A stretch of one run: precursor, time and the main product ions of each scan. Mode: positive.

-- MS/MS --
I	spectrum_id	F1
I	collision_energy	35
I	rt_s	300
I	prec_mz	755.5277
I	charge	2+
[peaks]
132.4942 <6>
132.6361 <5>
133.0854 <26>
134.0888 <8>
140.8632 <6>
141.6145 <5>
143.2027 <6>
144.9276 <6>
156.1814 <5>
167.1485 <6>
169.7161 <6>
173.4602 <100>
177.1111 <11>
221.1376 <12>
380.0612 <8>
560.3226 <7>
681.6115 <8>

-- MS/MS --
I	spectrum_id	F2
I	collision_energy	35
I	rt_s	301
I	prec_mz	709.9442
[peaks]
87.0440 <20>
89.0599 <100>
98.8722 <13>
133.0863 <46>
138.9987 <14>
139.8476 <14>
148.9587 <11>
177.1125 <25>
185.8041 <15>
199.1258 <17>
374.3515 <13>
496.2704 <24>
553.2065 <14>
664.4580 <24>

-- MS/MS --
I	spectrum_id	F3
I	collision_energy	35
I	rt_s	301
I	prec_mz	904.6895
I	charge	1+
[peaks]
111.0935 <43>
117.0906 <55>
127.0377 <48>
133.0851 <88>
177.1116 <100>
187.8652 <69>
190.7796 <56>
316.8659 <63>

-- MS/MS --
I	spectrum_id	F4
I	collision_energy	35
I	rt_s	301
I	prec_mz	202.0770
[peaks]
80.8944 <3>
102.0909 <5>
181.1600 <3>
181.9028 <3>
202.0769 <100>

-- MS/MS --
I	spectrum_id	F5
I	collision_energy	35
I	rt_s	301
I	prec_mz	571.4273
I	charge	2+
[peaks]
117.0904 <13>
133.0852 <100>
161.7871 <11>
173.4574 <85>
173.4668 <33>
177.1114 <40>
206.0450 <14>
221.1369 <24>
237.8323 <11>
244.5583 <11>
279.1074 <14>
374.1258 <13>
409.3563 <13>
422.5397 <13>
448.3129 <13>
547.3358 <15>
803.9341 <12>
1070.8340 <15>

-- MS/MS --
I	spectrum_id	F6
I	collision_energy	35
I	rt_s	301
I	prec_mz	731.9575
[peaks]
87.0441 <48>
89.0598 <94>
133.0862 <100>
161.9338 <16>
177.1124 <33>
180.1470 <17>
206.9899 <14>
216.0228 <16>
217.2096 <16>
221.1385 <15>
256.7947 <17>
338.0112 <21>
368.7298 <15>
422.2416 <15>
422.4171 <15>
442.8974 <15>
509.9017 <17>
647.3725 <16>

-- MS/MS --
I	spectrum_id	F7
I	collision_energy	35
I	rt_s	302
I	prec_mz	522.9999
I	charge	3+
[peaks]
133.0852 <100>
155.0990 <18>
173.4600 <51>
177.1114 <37>
201.6335 <19>
212.8526 <20>
221.1376 <46>
222.9449 <19>
224.1778 <20>
239.8858 <20>
244.8260 <19>
289.3338 <19>
324.1954 <18>
525.8205 <21>
539.7610 <21>
646.8416 <23>
679.4145 <21>
1214.4459 <20>

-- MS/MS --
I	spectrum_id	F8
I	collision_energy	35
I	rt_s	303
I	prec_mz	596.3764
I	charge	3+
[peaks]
165.1527 <14>
173.1926 <14>
173.4552 <48>
173.4645 <100>
177.1114 <42>
185.8447 <17>
194.8428 <18>
200.8671 <16>
227.1348 <20>
231.5300 <15>
235.1536 <18>
317.5922 <20>
466.6933 <19>
579.4805 <73>
811.1938 <19>
1067.5881 <20>
1115.6055 <24>
1778.2644 <19>

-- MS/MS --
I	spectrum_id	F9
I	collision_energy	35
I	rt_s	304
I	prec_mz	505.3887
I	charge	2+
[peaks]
133.0852 <100>
147.3496 <35>
147.3588 <52>
147.3685 <38>
147.3781 <36>
173.4589 <56>
177.1112 <31>
221.1373 <39>
294.1725 <36>
315.1143 <31>
327.6254 <31>
342.2059 <34>
547.7670 <34>
631.2452 <32>
634.1567 <32>
701.8100 <37>
834.1817 <34>
860.9334 <36>

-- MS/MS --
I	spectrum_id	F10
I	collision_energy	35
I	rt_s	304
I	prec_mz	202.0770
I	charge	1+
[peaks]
67.0736 <3>
69.0480 <3>
75.8982 <3>
113.0320 <3>
116.1375 <3>
124.9155 <3>
131.0860 <3>
202.0769 <100>

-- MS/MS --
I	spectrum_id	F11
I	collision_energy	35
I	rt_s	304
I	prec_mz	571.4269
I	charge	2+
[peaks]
117.0904 <12>
133.0852 <71>
134.0887 <10>
173.4604 <100>
177.1113 <32>
179.2618 <10>
221.1376 <14>
243.6517 <10>
334.3680 <10>
428.7630 <15>
429.2650 <11>
476.2501 <9>
514.2251 <19>
563.4152 <15>
650.4165 <10>
735.0838 <12>
754.1576 <10>
813.6066 <11>

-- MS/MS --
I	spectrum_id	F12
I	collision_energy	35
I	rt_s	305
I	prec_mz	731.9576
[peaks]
87.0441 <26>
89.0599 <100>
118.9989 <14>
133.0863 <75>
172.8297 <12>
177.1128 <34>
221.1385 <13>
296.2384 <14>
406.4603 <12>
450.7094 <16>
538.6117 <13>
725.3348 <13>

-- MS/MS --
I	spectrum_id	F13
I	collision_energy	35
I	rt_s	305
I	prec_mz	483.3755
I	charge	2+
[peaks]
124.9019 <12>
128.2902 <14>
133.0851 <64>
149.2711 <14>
162.8942 <15>
173.4563 <100>
173.4660 <91>
177.1113 <23>
229.9492 <17>
241.5132 <18>
242.7925 <17>
284.1783 <23>
288.5760 <16>
303.7052 <17>
383.6352 <16>
389.1936 <20>
397.9620 <20>
594.1565 <17>

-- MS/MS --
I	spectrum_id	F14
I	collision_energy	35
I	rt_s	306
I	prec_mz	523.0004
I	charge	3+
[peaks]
133.0852 <49>
143.0070 <10>
146.0934 <14>
160.1896 <10>
173.4592 <100>
177.1111 <22>
181.3104 <9>
204.5341 <9>
218.9247 <11>
221.1374 <12>
240.4480 <11>
240.5939 <11>
242.9165 <12>
275.1208 <11>
343.5629 <13>
369.6646 <11>
1441.4404 <12>
1462.7429 <13>

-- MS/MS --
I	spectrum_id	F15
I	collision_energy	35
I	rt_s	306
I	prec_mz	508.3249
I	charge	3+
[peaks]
133.0851 <94>
157.6306 <14>
173.4549 <36>
173.4643 <100>
177.1115 <38>
204.9236 <13>
206.2294 <13>
221.1371 <18>
228.2022 <12>
239.1481 <18>
356.8482 <17>
430.8987 <17>
491.4278 <70>
517.1242 <16>
528.7889 <17>
630.4219 <18>
1066.1387 <19>
1242.1486 <17>

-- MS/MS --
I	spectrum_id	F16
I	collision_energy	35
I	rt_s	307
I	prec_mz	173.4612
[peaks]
84.9736 <100>
130.8302 <80>
153.0312 <87>

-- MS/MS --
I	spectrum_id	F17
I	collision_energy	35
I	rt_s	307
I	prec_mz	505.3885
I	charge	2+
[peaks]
99.4109 <13>
112.0495 <16>
114.2360 <17>
118.8871 <15>
122.7071 <18>
128.5023 <17>
128.9148 <17>
133.0852 <100>
141.1132 <20>
166.1003 <20>
173.4616 <79>
178.1852 <18>
267.8239 <28>
597.6779 <26>
780.6771 <25>
990.0076 <28>

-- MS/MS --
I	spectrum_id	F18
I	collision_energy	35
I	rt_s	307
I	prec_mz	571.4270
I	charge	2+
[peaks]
117.0905 <10>
133.0852 <100>
134.0883 <18>
173.4583 <82>
177.1113 <21>
199.1247 <13>
199.6263 <19>
221.1369 <12>
221.6393 <12>
307.2704 <12>
313.7552 <13>
380.7441 <11>
514.2275 <23>
563.9178 <13>
600.8935 <10>
785.4962 <14>
819.5640 <11>
956.8127 <11>

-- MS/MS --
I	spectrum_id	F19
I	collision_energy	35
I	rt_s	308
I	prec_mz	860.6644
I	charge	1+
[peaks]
133.0853 <77>
146.9241 <87>
247.9693 <91>
263.2171 <80>
268.7030 <100>
576.4628 <88>
661.1458 <87>

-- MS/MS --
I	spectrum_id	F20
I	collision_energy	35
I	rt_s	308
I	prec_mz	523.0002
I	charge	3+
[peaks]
131.7233 <8>
133.0851 <45>
133.4875 <9>
150.4473 <9>
173.4598 <100>
177.1116 <30>
182.8253 <11>
221.1373 <25>
280.6688 <11>
357.7677 <15>
398.4180 <12>
767.4637 <13>
953.5457 <14>
988.8022 <14>
1068.2812 <14>

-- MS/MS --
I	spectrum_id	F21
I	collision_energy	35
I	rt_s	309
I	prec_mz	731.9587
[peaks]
87.0442 <27>
89.0598 <100>
94.0595 <11>
133.0862 <71>
177.1122 <25>
214.1401 <12>
235.1013 <12>
244.1123 <11>
267.2148 <11>

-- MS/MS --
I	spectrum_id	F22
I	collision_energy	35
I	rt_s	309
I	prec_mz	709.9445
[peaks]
87.0440 <19>
89.0598 <100>
116.1161 <10>
122.1628 <10>
133.0862 <67>
166.8045 <11>
177.1117 <22>
221.1391 <22>
390.9577 <12>
440.2061 <18>
477.4524 <11>
608.3933 <14>
664.4550 <20>

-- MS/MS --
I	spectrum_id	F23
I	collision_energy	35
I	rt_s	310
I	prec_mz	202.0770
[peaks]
59.9609 <3>
102.0907 <3>
167.9942 <3>
199.9259 <3>
202.0770 <100>

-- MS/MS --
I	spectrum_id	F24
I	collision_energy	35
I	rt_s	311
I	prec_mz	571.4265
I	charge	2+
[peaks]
125.8090 <15>
133.0852 <100>
140.3163 <15>
158.7110 <23>
173.4589 <58>
177.1114 <53>
185.4712 <18>
192.5702 <21>
221.1376 <24>
250.1000 <20>
257.5268 <22>
278.2342 <20>
305.3538 <21>
408.1368 <19>
480.9940 <22>
573.0027 <24>
946.9565 <27>
968.1252 <25>

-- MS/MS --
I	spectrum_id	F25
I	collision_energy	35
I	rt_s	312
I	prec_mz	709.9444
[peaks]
87.0442 <26>
89.0598 <100>
94.0402 <12>
102.0676 <10>
133.0863 <59>
177.1126 <32>
221.1386 <17>
496.2693 <12>
507.9917 <11>
586.0764 <12>
664.4589 <34>

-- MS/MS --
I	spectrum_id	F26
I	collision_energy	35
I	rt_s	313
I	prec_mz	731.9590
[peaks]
87.0440 <27>
89.0598 <100>
101.1088 <13>
133.0863 <65>
150.8327 <14>
177.1126 <31>
209.1034 <13>
310.7252 <13>
548.4259 <14>

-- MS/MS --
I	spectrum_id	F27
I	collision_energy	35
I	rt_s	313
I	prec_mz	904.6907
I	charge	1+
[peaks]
103.1342 <33>
133.0853 <100>
144.9034 <46>
175.1618 <60>
469.7863 <69>
664.4185 <70>
717.7919 <63>

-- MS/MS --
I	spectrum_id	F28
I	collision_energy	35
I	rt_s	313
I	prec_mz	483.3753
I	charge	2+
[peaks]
111.4302 <5>
118.2856 <6>
125.6796 <5>
133.0851 <22>
140.1496 <5>
141.4244 <6>
142.8117 <5>
166.0496 <6>
173.4613 <100>
194.8689 <6>
220.6432 <8>
240.6999 <7>
244.9791 <8>
278.7004 <7>
283.1749 <9>
284.1783 <9>
340.2082 <14>
455.8621 <9>

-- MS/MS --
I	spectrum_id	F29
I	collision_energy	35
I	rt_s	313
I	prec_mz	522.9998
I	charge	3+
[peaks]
133.0852 <100>
147.3484 <32>
147.3576 <34>
147.3668 <21>
147.3759 <26>
147.3859 <21>
173.4580 <35>
173.4653 <21>
177.1109 <32>
221.1368 <36>
330.2854 <21>
362.1642 <20>
375.7948 <20>
384.8808 <22>
442.0204 <22>
617.4797 <22>
1152.0239 <24>
1233.9923 <21>

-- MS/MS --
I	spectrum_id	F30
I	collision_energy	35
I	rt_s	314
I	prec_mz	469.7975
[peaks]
80.9463 <31>
87.0435 <28>
89.0593 <100>
102.0121 <25>
105.0694 <43>
108.0433 <38>
133.0851 <36>
149.0974 <29>
177.1114 <34>
253.8059 <28>
266.3063 <26>
291.3440 <27>
295.0217 <28>
374.4056 <30>

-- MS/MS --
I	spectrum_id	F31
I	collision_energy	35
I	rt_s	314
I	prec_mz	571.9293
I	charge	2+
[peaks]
117.0901 <14>
133.0852 <82>
173.4596 <100>
177.1116 <30>
178.1149 <12>
184.7892 <11>
202.8805 <11>
221.1382 <12>
231.0637 <11>
341.3414 <13>
428.7624 <16>
430.7086 <11>
482.3895 <12>
551.0623 <11>
567.3809 <12>
649.4019 <13>
917.5262 <14>
1033.6041 <14>

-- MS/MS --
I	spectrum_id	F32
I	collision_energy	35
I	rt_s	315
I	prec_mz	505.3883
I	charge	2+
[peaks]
102.0670 <22>
133.0853 <100>
147.3434 <27>
147.3531 <29>
147.3632 <31>
147.3740 <20>
147.3820 <23>
173.4585 <28>
173.4657 <25>
177.1114 <78>
221.1373 <43>
261.1623 <21>
362.2224 <47>
466.6155 <21>
534.5533 <21>
547.3315 <42>
608.3816 <29>
617.9828 <27>

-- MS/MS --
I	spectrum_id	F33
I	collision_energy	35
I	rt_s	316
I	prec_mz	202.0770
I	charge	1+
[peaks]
56.8422 <3>
61.5795 <4>
73.1429 <3>
102.8289 <4>
114.2132 <3>
119.0430 <4>
123.9649 <4>
135.2160 <3>
173.4575 <25>
173.4668 <10>
190.3910 <5>
191.4990 <4>
202.0769 <100>

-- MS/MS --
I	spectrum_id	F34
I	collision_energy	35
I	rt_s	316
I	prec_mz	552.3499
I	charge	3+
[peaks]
141.4223 <7>
146.0938 <6>
148.4120 <7>
155.0986 <8>
173.4609 <100>
177.1116 <18>
186.8909 <8>
190.2813 <6>
197.2996 <8>
202.9386 <6>
203.8919 <7>
221.1377 <9>
237.0816 <8>
272.5332 <7>
342.1574 <8>
367.9774 <8>
535.4558 <46>
731.4827 <10>

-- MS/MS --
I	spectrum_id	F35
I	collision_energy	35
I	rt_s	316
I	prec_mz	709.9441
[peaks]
87.0442 <12>
89.0599 <100>
98.0717 <10>
108.9454 <10>
108.9810 <11>
117.0911 <14>
133.0863 <73>
177.1123 <18>
182.9069 <10>
199.1093 <13>
230.7718 <10>
242.9916 <10>
284.8145 <11>
380.9264 <10>
495.2698 <11>
664.4597 <28>

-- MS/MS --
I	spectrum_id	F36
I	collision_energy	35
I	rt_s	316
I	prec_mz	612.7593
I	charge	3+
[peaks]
147.9791 <7>
163.9140 <8>
173.1193 <7>
173.1597 <8>
173.4614 <100>
206.5446 <9>
214.2142 <10>
219.5598 <8>
369.5740 <9>
595.4747 <29>
1097.4539 <9>
1245.6355 <10>
1368.9645 <10>

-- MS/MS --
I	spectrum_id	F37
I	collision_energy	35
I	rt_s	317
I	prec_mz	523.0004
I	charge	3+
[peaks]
133.0852 <71>
133.2525 <11>
134.7168 <10>
135.1509 <10>
138.7113 <14>
173.4541 <43>
173.4645 <100>
177.1113 <52>
186.2152 <13>
199.4700 <13>
206.0319 <14>
221.1376 <35>
243.1525 <17>
542.4689 <16>
785.3559 <17>
1398.5879 <20>

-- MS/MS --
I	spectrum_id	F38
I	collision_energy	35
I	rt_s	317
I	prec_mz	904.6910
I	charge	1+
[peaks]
111.0465 <24>
121.9641 <30>
133.0852 <100>
134.0139 <32>
164.0581 <37>
177.9415 <35>
199.0216 <31>
534.1918 <45>

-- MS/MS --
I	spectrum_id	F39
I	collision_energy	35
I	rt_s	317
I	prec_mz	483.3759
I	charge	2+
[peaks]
133.0853 <100>
147.3428 <36>
147.3514 <48>
147.3599 <46>
147.3707 <36>
147.3799 <35>
173.4570 <44>
173.4646 <36>
177.1115 <49>
261.9895 <33>
283.1740 <62>
284.1782 <45>
306.0710 <34>
423.0043 <33>
452.8987 <32>
511.8994 <32>
619.1033 <35>
735.1071 <39>

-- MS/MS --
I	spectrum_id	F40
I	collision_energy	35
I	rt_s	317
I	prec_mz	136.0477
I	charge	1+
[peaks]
51.9674 <20>
67.9434 <20>
109.0099 <28>
136.0498 <100>

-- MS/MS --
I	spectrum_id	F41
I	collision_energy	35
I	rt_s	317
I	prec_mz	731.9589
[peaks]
87.0441 <31>
89.0599 <100>
98.0313 <18>
105.9532 <21>
125.0055 <16>
133.0861 <73>
166.1378 <18>
177.1126 <26>
181.1308 <17>
263.0360 <19>
290.6984 <22>
396.2567 <18>
540.6491 <18>
573.8274 <19>

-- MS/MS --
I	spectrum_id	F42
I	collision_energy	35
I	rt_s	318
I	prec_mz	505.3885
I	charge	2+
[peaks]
133.0852 <88>
160.0535 <10>
164.8990 <10>
169.6567 <10>
173.4636 <100>
177.1113 <49>
199.1243 <11>
211.7787 <11>
211.9142 <13>
220.4075 <10>
221.1371 <28>
238.2611 <11>
251.7965 <12>
294.4788 <12>
362.2213 <36>
393.5324 <14>
503.3021 <17>
547.3282 <14>

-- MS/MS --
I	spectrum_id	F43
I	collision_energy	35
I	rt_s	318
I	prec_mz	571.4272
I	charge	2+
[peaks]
133.0852 <79>
134.0889 <14>
161.5313 <11>
173.4627 <100>
177.1112 <48>
195.0701 <12>
199.1243 <11>
201.1511 <11>
221.1373 <18>
254.2443 <11>
283.1740 <11>
342.3452 <14>
508.3123 <11>
530.1290 <11>
563.9168 <15>
694.0931 <13>
964.5880 <13>
1070.1112 <13>

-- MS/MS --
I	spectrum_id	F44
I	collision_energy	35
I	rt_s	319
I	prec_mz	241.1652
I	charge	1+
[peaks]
70.0648 <100>
112.0864 <22>

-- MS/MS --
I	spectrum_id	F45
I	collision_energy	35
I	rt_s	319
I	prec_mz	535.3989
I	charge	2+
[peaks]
133.0854 <30>
148.6566 <9>
159.3398 <9>
173.4624 <100>
176.9252 <9>
177.1113 <24>
233.8412 <9>
252.0416 <10>
254.8244 <9>
260.9323 <10>
273.2375 <10>
280.0746 <11>
471.7943 <18>
500.3271 <12>
531.5798 <10>
533.8840 <12>
765.5371 <12>
891.8876 <11>

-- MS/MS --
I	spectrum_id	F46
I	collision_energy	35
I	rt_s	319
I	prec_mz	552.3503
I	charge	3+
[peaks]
147.3444 <17>
147.3547 <25>
147.3628 <25>
173.4631 <24>
177.1112 <47>
197.2297 <12>
199.1239 <26>
211.3250 <12>
221.1371 <13>
353.6847 <14>
386.6302 <13>
535.4545 <100>
541.2704 <14>
555.7139 <14>
625.1693 <13>
1032.2278 <14>
1416.7802 <15>
1515.0929 <16>

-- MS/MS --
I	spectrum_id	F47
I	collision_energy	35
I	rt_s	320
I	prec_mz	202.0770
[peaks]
53.1377 <3>
55.6710 <3>
62.5434 <3>
66.2367 <3>
90.3523 <3>
173.4594 <31>
202.0769 <100>

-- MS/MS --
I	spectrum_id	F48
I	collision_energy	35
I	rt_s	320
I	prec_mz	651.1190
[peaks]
87.0434 <33>
89.0592 <100>
91.9314 <26>
97.8643 <26>
133.0852 <73>
177.1114 <53>
184.9675 <26>
201.8443 <28>
348.0322 <28>
540.1705 <31>
574.1000 <26>
578.7515 <26>
584.4595 <31>

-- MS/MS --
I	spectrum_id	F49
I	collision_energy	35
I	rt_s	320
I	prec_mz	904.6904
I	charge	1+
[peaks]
133.0857 <100>
177.1117 <67>
221.8377 <52>
271.7887 <54>
394.7821 <70>
630.4425 <68>
770.7474 <60>
814.0123 <59>

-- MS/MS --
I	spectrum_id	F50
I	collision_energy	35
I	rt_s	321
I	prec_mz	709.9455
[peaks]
87.0414 <11>
87.0442 <32>
89.0599 <100>
133.0863 <38>
146.8286 <8>
169.8218 <8>
177.1129 <25>
188.0762 <8>
198.0572 <9>
283.7505 <11>
296.9129 <8>
439.2059 <11>
496.2712 <17>
588.6470 <9>
664.4589 <15>

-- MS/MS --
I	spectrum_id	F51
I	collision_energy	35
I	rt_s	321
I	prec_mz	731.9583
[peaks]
87.0442 <37>
89.0599 <100>
117.0910 <15>
133.0863 <87>
134.8804 <15>
155.0999 <17>
158.1668 <14>
177.1119 <23>
239.8157 <15>
252.7894 <15>
351.9743 <15>
518.0800 <14>
519.2966 <14>
601.1166 <18>
700.6896 <13>

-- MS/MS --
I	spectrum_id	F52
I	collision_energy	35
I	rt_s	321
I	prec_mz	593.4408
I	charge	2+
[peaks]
133.0851 <100>
147.3459 <48>
147.3560 <56>
147.3653 <61>
147.3855 <28>
147.3942 <35>
153.4330 <32>
173.4617 <65>
177.1112 <60>
178.7342 <28>
190.9227 <29>
228.6010 <31>
259.3039 <41>
277.7263 <31>
296.4172 <32>
851.7181 <37>
1117.1185 <37>
1171.9133 <43>

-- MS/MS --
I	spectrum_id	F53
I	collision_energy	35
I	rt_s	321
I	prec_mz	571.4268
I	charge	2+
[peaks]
117.0083 <13>
131.7670 <13>
133.0852 <68>
137.9742 <16>
144.8478 <13>
173.4555 <55>
173.4651 <100>
177.1113 <23>
191.2280 <15>
224.8886 <15>
231.4265 <19>
271.3133 <15>
272.3924 <15>
281.8860 <19>
283.4000 <15>
305.0982 <16>
310.9905 <14>
380.5730 <19>

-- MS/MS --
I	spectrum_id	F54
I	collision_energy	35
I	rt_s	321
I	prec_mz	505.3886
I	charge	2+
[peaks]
102.0672 <12>
117.0905 <9>
133.0854 <100>
173.4581 <23>
173.4653 <13>
177.1116 <38>
180.0580 <12>
221.1376 <28>
243.1505 <21>
254.9467 <12>
291.5754 <13>
319.6167 <13>
340.2111 <12>
362.2213 <36>
591.3585 <22>
635.3875 <18>
827.0688 <14>
830.5566 <13>

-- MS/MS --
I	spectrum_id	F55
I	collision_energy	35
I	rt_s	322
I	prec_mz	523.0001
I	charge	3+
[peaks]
133.0852 <100>
166.2219 <18>
173.4575 <38>
177.1112 <34>
221.1373 <34>
235.6435 <21>
243.1503 <20>
244.5652 <18>
342.0102 <19>
371.7076 <18>
373.9773 <20>
375.4772 <23>
410.3142 <20>
467.2454 <19>
1136.8538 <21>
1397.5427 <21>
1487.7726 <22>
1565.4113 <21>

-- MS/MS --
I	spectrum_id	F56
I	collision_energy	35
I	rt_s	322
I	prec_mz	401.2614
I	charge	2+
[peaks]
89.0593 <87>
112.6957 <43>
115.7112 <36>
131.7158 <36>
133.0850 <65>
138.9417 <40>
146.2735 <43>
147.3322 <48>
147.3413 <68>
147.3516 <85>
147.3599 <100>
147.3702 <85>
147.3802 <41>
159.9283 <42>
173.4574 <62>
173.4644 <51>
528.7628 <54>
750.2153 <52>

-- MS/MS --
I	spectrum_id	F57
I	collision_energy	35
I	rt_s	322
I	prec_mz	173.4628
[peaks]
64.0116 <92>
82.0564 <95>
85.9943 <100>

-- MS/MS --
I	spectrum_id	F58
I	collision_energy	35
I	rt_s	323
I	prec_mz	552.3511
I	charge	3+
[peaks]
166.4506 <13>
168.9615 <11>
173.4581 <100>
173.4669 <27>
177.1114 <35>
221.1373 <36>
229.6507 <13>
234.7178 <14>
379.8640 <14>
384.2006 <13>
422.2163 <17>
535.4547 <77>
549.8759 <13>
614.9219 <13>
652.4191 <16>
1118.6771 <15>
1295.4625 <15>
1596.8075 <16>

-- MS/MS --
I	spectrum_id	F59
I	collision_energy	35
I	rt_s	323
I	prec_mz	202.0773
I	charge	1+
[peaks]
68.0249 <3>
73.0985 <3>
88.9858 <3>
120.8797 <3>
157.0754 <8>
199.0428 <3>
202.0769 <100>

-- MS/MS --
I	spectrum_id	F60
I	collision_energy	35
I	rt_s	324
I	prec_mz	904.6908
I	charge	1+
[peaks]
107.0452 <39>
115.8516 <31>
117.0907 <48>
127.0072 <38>
129.8709 <41>
133.0850 <88>
134.0479 <39>
142.0479 <41>
160.1316 <48>
160.8160 <45>
174.1226 <43>
177.1113 <100>
208.1384 <57>
392.7151 <53>
632.3437 <61>
700.8929 <69>
744.2490 <68>
888.6694 <98>

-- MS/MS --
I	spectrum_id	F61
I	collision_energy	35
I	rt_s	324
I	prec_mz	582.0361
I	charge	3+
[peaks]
153.3233 <10>
171.8495 <9>
173.4553 <39>
173.4645 <100>
177.1115 <32>
181.3810 <10>
221.1384 <10>
282.4696 <10>
386.3515 <11>
399.0711 <11>
445.5421 <12>
474.3801 <12>
520.1102 <12>
537.5322 <19>
897.4215 <13>
1103.7336 <14>
1451.5519 <15>
1585.3066 <14>

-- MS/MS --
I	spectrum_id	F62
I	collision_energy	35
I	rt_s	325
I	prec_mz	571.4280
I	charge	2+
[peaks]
117.0904 <12>
133.0852 <100>
134.0885 <17>
148.7835 <12>
173.4631 <25>
177.1112 <38>
178.1147 <13>
199.6733 <14>
211.4330 <13>
221.1375 <21>
221.6394 <22>
228.3041 <14>
285.0148 <14>
297.4827 <15>
531.5099 <14>
563.4168 <18>
563.9154 <14>
808.6425 <12>

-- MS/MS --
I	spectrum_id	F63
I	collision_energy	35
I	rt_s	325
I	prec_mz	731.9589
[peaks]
87.0441 <18>
89.0599 <100>
93.0086 <12>
117.0914 <11>
133.0862 <59>
177.1127 <32>
221.1389 <23>
533.9911 <12>
602.3978 <11>

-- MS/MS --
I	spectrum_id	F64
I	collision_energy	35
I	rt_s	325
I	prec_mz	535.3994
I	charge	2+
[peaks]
133.0853 <100>
147.3414 <26>
147.3519 <25>
147.3610 <34>
147.3717 <25>
147.3809 <27>
173.4630 <47>
177.1111 <32>
249.9946 <24>
286.4845 <22>
358.3348 <27>
395.0615 <26>
408.7880 <25>
471.7953 <52>
652.2566 <24>
789.1489 <26>
1031.2678 <27>
1063.5278 <28>

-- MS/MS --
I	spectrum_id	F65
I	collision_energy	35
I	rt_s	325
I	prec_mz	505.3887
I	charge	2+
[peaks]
133.0853 <100>
173.4552 <40>
173.4648 <78>
177.1117 <63>
199.1246 <21>
221.1370 <21>
225.3840 <14>
304.6783 <16>
344.8665 <15>
360.9020 <15>
362.2219 <36>
362.7224 <19>
458.0799 <15>
487.4407 <15>
503.3066 <16>
840.4351 <15>
856.2033 <15>
857.5115 <16>

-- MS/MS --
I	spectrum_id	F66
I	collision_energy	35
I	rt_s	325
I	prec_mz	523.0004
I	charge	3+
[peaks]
133.0852 <62>
133.9835 <9>
135.5914 <9>
141.2705 <9>
158.4001 <8>
173.4571 <100>
173.4668 <47>
177.1117 <32>
185.5985 <9>
209.5103 <11>
221.1371 <19>
244.6980 <11>
341.8841 <11>
451.2460 <12>
473.9650 <11>

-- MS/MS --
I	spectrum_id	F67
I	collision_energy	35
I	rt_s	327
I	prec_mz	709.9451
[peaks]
87.0440 <22>
89.0599 <100>
133.0863 <70>
177.1128 <34>
221.1389 <14>
270.9098 <10>
440.2083 <13>
496.2688 <17>
594.8047 <11>
608.3937 <12>
659.6195 <13>
664.4547 <21>

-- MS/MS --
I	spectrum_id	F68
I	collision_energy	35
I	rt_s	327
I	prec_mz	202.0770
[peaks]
70.9939 <3>
149.8332 <3>
187.1446 <4>
202.0770 <100>

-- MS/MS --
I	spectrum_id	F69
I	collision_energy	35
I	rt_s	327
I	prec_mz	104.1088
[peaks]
58.0648 <14>
59.0727 <3>
60.0805 <47>
104.1065 <100>

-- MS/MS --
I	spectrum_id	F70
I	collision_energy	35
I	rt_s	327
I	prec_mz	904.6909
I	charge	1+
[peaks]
93.8836 <34>
110.0964 <43>
133.0853 <82>
154.0286 <61>
174.9079 <68>
194.8907 <65>
263.9004 <86>
279.3489 <74>
314.1367 <80>
888.6680 <100>

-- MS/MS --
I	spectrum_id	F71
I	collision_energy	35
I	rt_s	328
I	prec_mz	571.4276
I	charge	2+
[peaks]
117.0906 <17>
133.0852 <100>
173.4585 <25>
173.4662 <14>
177.1114 <41>
199.1242 <19>
199.6261 <15>
341.3416 <16>
342.3427 <16>
377.1533 <14>
385.3702 <16>
428.7619 <24>
483.4539 <15>
563.4164 <28>
723.4368 <16>
900.9827 <14>
949.7146 <16>
987.8367 <16>

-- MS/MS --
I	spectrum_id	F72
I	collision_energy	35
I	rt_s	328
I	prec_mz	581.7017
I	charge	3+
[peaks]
158.4447 <6>
173.4627 <100>
177.1115 <10>
179.5892 <8>
180.0896 <7>
221.1375 <15>
277.0628 <10>
288.6964 <9>
297.8166 <7>
307.9162 <7>
346.3913 <9>
537.5403 <10>
673.3891 <9>
736.4549 <8>
789.2180 <9>
889.8584 <9>
939.7564 <10>
1649.9121 <9>

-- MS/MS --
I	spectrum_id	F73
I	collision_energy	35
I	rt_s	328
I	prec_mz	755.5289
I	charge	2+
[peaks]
130.8542 <6>
133.0851 <32>
139.3029 <8>
141.5124 <7>
153.6152 <8>
161.4416 <7>
164.6990 <9>
173.4539 <17>
173.4631 <100>
177.1115 <14>
210.7229 <9>
240.6842 <10>
274.4143 <9>
313.3088 <9>
383.3206 <9>
895.7054 <10>
1500.0720 <11>

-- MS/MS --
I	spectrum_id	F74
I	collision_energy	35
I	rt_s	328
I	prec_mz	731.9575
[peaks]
89.0599 <100>
133.0862 <53>
177.1123 <30>
267.0738 <12>
367.9780 <14>
415.9990 <14>
680.4335 <13>

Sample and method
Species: Homo sapiens
MS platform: Obitrap ID-X Tribrid
Method: HILIC, positive ESI, metabolomics
Material: tibial bone
Clinical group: deceased body donor
Decomposition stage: Skeletonised
Time: 219 days post-mortem
Title: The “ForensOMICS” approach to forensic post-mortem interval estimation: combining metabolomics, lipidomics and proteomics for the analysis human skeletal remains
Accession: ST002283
